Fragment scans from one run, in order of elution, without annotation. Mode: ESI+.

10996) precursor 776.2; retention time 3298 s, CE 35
223.0 5, 249.1 9
251.1 7, 265.1 8
267.1 15, 281.1 81
297.0 5, 298.5 3
325.1 6, 327.3 3
339.1 5, 341.1 26
355.2 27, 370.9 37
388.1 3, 388.8 3
429.0 47, 445.0 35
489.1 3, 502.1 4
502.9 81, 518.9 17
702.2 3, 726.9 3
739.7 18, 740.6 100
757.7 6, 758.7 3

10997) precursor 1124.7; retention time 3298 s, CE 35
863.5 2, 864.7 2
899.6 1, 949.6 1
994.6 3, 995.6 6
1038.0 2, 1038.7 3
1062.8 2, 1065.6 32
1066.6 100, 1067.6 6
1096.7 4, 1105.6 8
1106.6 25, 1107.7 1

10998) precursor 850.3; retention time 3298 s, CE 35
249.1 5, 251.0 10
265.2 4, 267.1 21
269.3 3, 281.1 41
297.0 6, 325.1 8
327.2 5, 341.0 21
355.1 100, 370.9 19
388.6 4, 428.9 31
429.6 3, 445.0 25
502.8 14, 518.9 7
557.1 3, 576.6 9
589.3 7, 606.1 3
652.8 3, 813.3 6
814.4 79, 830.4 21
831.5 24, 838.4 4

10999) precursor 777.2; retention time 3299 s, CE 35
267.0 16, 281.2 33
282.2 19, 296.9 17
355.2 24, 428.9 43
430.2 27, 445.0 30
489.2 12, 502.6 14
503.2 14, 519.3 15
553.4 20, 579.3 30
629.1 14, 646.5 17
702.4 32, 713.6 13
716.5 27, 730.5 26
731.2 15, 740.6 100
741.7 26, 745.8 13
749.1 13, 753.9 15
758.7 64, 759.6 22

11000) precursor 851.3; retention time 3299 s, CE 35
251.1 9, 267.1 12
281.2 51, 282.2 15
325.7 16, 341.3 14
355.0 100, 356.1 30
370.9 26, 372.0 10
429.0 26, 445.0 14
446.2 14, 473.9 10
503.0 18, 553.4 18
562.5 12, 563.7 10
577.2 20, 606.4 13
607.3 12, 801.5 9
804.2 12, 814.0 9
814.6 55, 815.5 56
832.8 54, 833.8 19

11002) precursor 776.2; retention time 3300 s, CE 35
223.2 4, 249.0 9
266.9 12, 281.1 58
296.8 14, 298.8 5
325.1 8, 341.1 21
355.1 32, 371.0 36
428.9 44, 429.5 5
444.9 25, 502.9 66
518.8 10, 575.1 4
645.2 5, 701.8 6
702.8 5, 726.6 5
729.2 6, 730.6 6
739.6 31, 740.6 100
745.3 6, 757.5 14
758.5 15, 759.2 4

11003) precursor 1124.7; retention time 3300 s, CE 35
863.5 1, 864.5 2
949.1 1, 949.7 2
994.6 3, 995.6 7
1022.8 1, 1037.6 2
1038.6 4, 1062.8 1
1065.6 42, 1066.7 100
1067.6 7, 1095.7 2
1096.7 4, 1105.7 10
1106.7 25, 1107.6 2

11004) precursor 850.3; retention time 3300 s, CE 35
248.9 7, 251.1 11
265.1 6, 267.1 18
281.1 51, 297.1 4
298.9 4, 325.0 9
341.2 22, 355.1 100
371.1 24, 429.0 30
444.9 37, 492.3 3
502.8 28, 518.9 7
553.8 4, 563.0 9
576.6 7, 652.9 4
705.8 4, 803.5 3
813.8 21, 814.5 75
817.6 4, 830.4 18
831.4 24, 832.6 6

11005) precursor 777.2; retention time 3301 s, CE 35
222.5 4, 249.1 3
251.0 6, 265.1 3
267.3 12, 281.0 61
282.1 18, 297.1 4
325.1 5, 341.1 17
341.9 5, 355.1 13
356.2 4, 370.9 27
372.0 8, 388.5 3
416.3 3, 429.0 31
430.1 15, 445.0 25
445.9 10, 502.8 36
504.0 31, 518.7 12
519.9 5, 740.5 100
741.6 46, 759.3 6

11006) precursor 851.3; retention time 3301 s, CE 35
250.9 14, 267.2 12
281.0 26, 282.0 16
286.1 11, 324.9 14
341.2 24, 355.1 100
356.1 35, 370.9 26
401.1 11, 429.0 10
429.8 10, 444.8 17
445.9 15, 503.0 14
503.9 19, 554.2 17
561.3 11, 610.5 10
721.7 13, 801.4 12
805.5 11, 813.9 26
815.2 48, 816.0 27
832.2 61, 833.2 51

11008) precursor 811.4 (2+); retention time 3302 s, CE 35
456.1 3, 666.2 23
667.1 7, 680.1 85
681.1 17, 722.7 24
723.4 8, 727.7 4
728.7 5, 736.4 71
737.0 100, 737.9 8
780.1 4, 788.2 24
788.9 9, 793.1 11
793.8 7, 794.4 6
801.8 6, 994.5 4
995.5 3, 1065.6 11
1066.5 7, 1164.5 27
1165.5 13, 1166.5 11
1221.5 7, 1222.5 11

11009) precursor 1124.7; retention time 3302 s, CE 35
785.3 1, 863.4 2
864.6 2, 881.4 1
898.6 2, 899.7 1
994.6 4, 995.6 6
1037.8 2, 1038.7 4
1061.6 1, 1062.7 1
1065.6 72, 1066.6 100
1067.6 5, 1095.7 2
1096.6 3, 1105.6 16
1106.6 24, 1107.6 1

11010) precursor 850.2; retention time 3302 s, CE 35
472.4 10, 583.6 7
621.3 13, 623.4 12
696.6 15, 704.4 9
718.0 7, 719.0 10
745.4 7, 752.4 7
753.9 21, 768.3 13
775.4 28, 781.2 8
781.9 6, 792.9 12
808.6 17, 817.8 53
826.5 100, 827.3 30
829.5 7, 830.4 64
831.6 42, 832.6 11
833.3 21, 834.3 26
835.8 8, 838.5 6

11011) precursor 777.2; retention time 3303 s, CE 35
383.1 8, 459.1 9
511.5 8, 543.3 9
631.8 17, 632.4 12
645.7 100, 646.7 29
662.7 15, 675.3 10
681.8 7, 688.9 15
695.4 33, 697.3 7
702.2 87, 703.0 63
703.9 12, 704.7 12
713.1 7, 716.1 8
725.6 16, 743.4 21
745.0 11, 752.6 7
754.2 42, 759.0 25
760.5 7, 761.7 20

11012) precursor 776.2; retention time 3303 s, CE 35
308.2 8, 309.3 6
440.4 2, 478.3 2
519.3 3, 555.2 5
589.5 4, 611.4 5
623.0 7, 627.6 3
631.0 22, 645.2 58
645.9 19, 647.8 4
656.1 4, 678.6 2
687.5 13, 691.0 8
693.0 11, 694.0 9
701.9 100, 703.0 5
717.8 2, 739.4 5
752.7 12, 753.5 47
758.4 3, 760.7 7

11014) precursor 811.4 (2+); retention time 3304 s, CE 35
308.2 3, 456.2 2
666.0 14, 667.1 4
680.1 47, 681.0 10
722.6 12, 723.4 4
727.7 3, 736.6 100
737.6 18, 788.1 18
789.1 7, 793.2 6
793.9 5, 801.8 7
802.5 2, 994.5 5
995.4 2, 1065.5 8
1066.6 3, 1137.7 2
1164.5 15, 1165.5 9
1166.6 2, 1221.6 6
1222.5 5, 1223.5 2

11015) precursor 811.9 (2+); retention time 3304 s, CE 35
308.2 2, 456.2 2
666.2 10, 667.0 5
679.9 9, 680.6 45
681.5 4, 722.9 11
723.7 4, 728.0 6
729.1 2, 736.5 17
737.1 100, 788.6 18
789.6 3, 793.2 3
794.2 8, 802.2 7
995.5 4, 1065.6 3
1066.6 6, 1067.5 3
1164.6 7, 1165.6 14
1166.6 6, 1221.6 2
1222.6 5, 1223.7 3

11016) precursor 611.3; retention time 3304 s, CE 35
174.2 3, 195.1 13
196.1 8, 224.2 2
236.1 8, 237.2 5
337.2 2, 354.3 2
365.2 6, 366.2 12
367.3 5, 368.3 6
369.2 11, 370.2 3
397.3 52, 398.3 100
399.3 17, 405.3 2
436.3 6, 437.2 17
438.1 2, 448.2 40
449.2 98, 450.2 21
578.2 31, 579.3 13
592.4 3, 593.2 6

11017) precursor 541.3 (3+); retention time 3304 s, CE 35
453.7 1, 456.2 1
475.0 1, 482.2 3
491.4 12, 498.0 5
509.8 7, 525.6 5
529.1 2, 582.8 3
626.4 2, 680.1 6
680.9 1, 736.6 100
737.5 15

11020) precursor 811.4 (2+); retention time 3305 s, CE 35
308.2 3, 456.1 2
538.3 2, 555.4 2
666.1 12, 667.0 2
680.1 45, 681.0 12
722.4 5, 723.1 9
727.7 4, 736.6 100
737.5 20, 787.9 9
788.6 9, 793.2 5
794.1 6, 801.7 6
994.5 4, 995.6 2
1065.5 9, 1066.5 6
1067.6 2, 1164.5 17
1165.6 9, 1166.7 3
1221.4 5, 1222.6 5

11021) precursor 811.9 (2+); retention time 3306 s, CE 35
308.2 3, 666.2 11
666.9 5, 680.3 44
680.9 19, 681.6 4
722.8 10, 723.5 5
728.1 5, 736.8 100
737.4 33, 738.0 11
788.4 16, 789.0 8
789.6 3, 793.2 4
794.0 10, 802.2 6
994.6 2, 995.5 3
1065.5 3, 1066.5 8
1067.5 4, 1164.8 8
1165.6 17, 1166.6 6
1222.6 9, 1223.6 4

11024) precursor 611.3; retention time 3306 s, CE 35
174.1 2, 195.1 12
196.1 6, 224.2 2
236.2 5, 237.3 3
337.2 2, 365.2 5
366.2 11, 367.2 3
368.4 6, 369.2 9
381.4 2, 397.3 45
398.3 98, 399.4 16
414.4 2, 435.3 2
436.2 7, 437.3 12
438.3 2, 448.2 41
449.2 100, 450.2 17
577.6 3, 578.3 30
579.3 7, 593.2 5

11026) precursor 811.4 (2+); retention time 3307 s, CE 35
308.3 2, 456.3 2
538.4 2, 666.0 11
667.0 3, 679.9 28
680.5 26, 681.5 2
722.7 10, 723.4 2
727.7 4, 728.5 2
736.6 100, 737.5 16
787.9 10, 788.6 12
793.2 6, 794.0 5
801.7 5, 994.5 3
995.5 2, 1065.5 7
1066.5 4, 1164.6 16
1165.6 9, 1166.6 3
1221.6 7, 1222.6 4

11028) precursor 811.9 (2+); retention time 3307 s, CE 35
308.2 3, 456.3 2
666.2 15, 667.0 5
680.3 51, 681.0 21
722.3 3, 723.1 16
728.5 3, 736.8 100
737.5 45, 788.5 22
789.5 6, 793.4 3
794.1 9, 801.9 5
802.6 6, 994.4 3
995.6 4, 1065.5 3
1066.6 8, 1067.6 3
1164.7 11, 1165.6 18
1166.6 8, 1221.6 3
1222.6 10, 1223.5 3

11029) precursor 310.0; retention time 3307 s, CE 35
175.0 2, 177.0 5
180.1 2, 201.9 10
204.0 19, 208.1 4
209.1 6, 210.1 3
211.1 3, 216.1 1
218.1 2, 225.0 2
240.0 3, 244.0 25
245.0 6, 246.0 59
247.1 7, 268.0 47
282.0 100

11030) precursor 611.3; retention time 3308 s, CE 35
174.2 3, 195.1 12
196.1 4, 224.2 2
236.1 5, 237.2 5
337.2 2, 338.2 2
354.2 2, 365.2 6
366.3 15, 367.2 4
368.2 5, 369.3 9
397.3 38, 398.3 86
399.3 16, 405.3 2
436.2 8, 437.3 14
438.4 2, 448.2 42
449.2 100, 450.2 19
578.2 31, 579.4 8
592.2 4, 593.3 7

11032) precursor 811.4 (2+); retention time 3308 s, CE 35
308.3 2, 456.1 2
538.3 2, 665.8 6
666.6 7, 680.1 48
681.0 12, 722.6 14
723.6 3, 728.2 4
736.6 100, 737.5 11
738.1 3, 780.3 2
788.1 14, 789.2 4
793.5 13, 794.6 3
801.7 5, 994.4 4
1065.4 8, 1066.5 5
1164.5 15, 1165.5 10
1166.6 4, 1221.6 7
1222.5 6, 1223.6 2

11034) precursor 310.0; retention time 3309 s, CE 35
175.0 3, 177.0 6
180.2 2, 182.1 1
202.1 9, 204.0 17
208.1 4, 209.2 5
210.1 2, 211.1 2
218.1 1, 225.0 3
240.1 2, 242.1 1
244.1 29, 245.2 6
246.1 54, 247.1 9
267.9 52, 281.1 2
282.1 100

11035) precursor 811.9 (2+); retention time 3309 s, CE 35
456.2 2, 666.2 9
667.1 4, 680.3 56
681.1 20, 682.1 2
722.8 10, 723.7 7
727.9 4, 728.6 5
736.8 100, 737.5 51
738.4 2, 788.5 25
789.7 4, 793.3 4
794.0 10, 794.9 2
802.2 8, 995.5 3
1065.4 5, 1066.5 9
1067.6 3, 1164.6 7
1165.6 18, 1166.7 9
1222.6 9, 1223.7 4

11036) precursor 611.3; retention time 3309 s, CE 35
195.2 13, 196.2 6
236.2 7, 237.2 3
336.3 2, 337.3 2
365.3 7, 366.3 15
367.4 4, 368.3 7
369.2 10, 397.3 42
398.2 100, 399.3 22
405.3 2, 434.4 2
435.3 3, 436.3 9
437.2 14, 438.2 3
448.2 49, 449.2 99
450.3 23, 578.2 31
579.3 11, 581.0 2
592.3 4, 593.4 4

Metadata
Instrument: LTQ-FT (Thermo Fisher Scientific)
Sample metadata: blank or medium control
Data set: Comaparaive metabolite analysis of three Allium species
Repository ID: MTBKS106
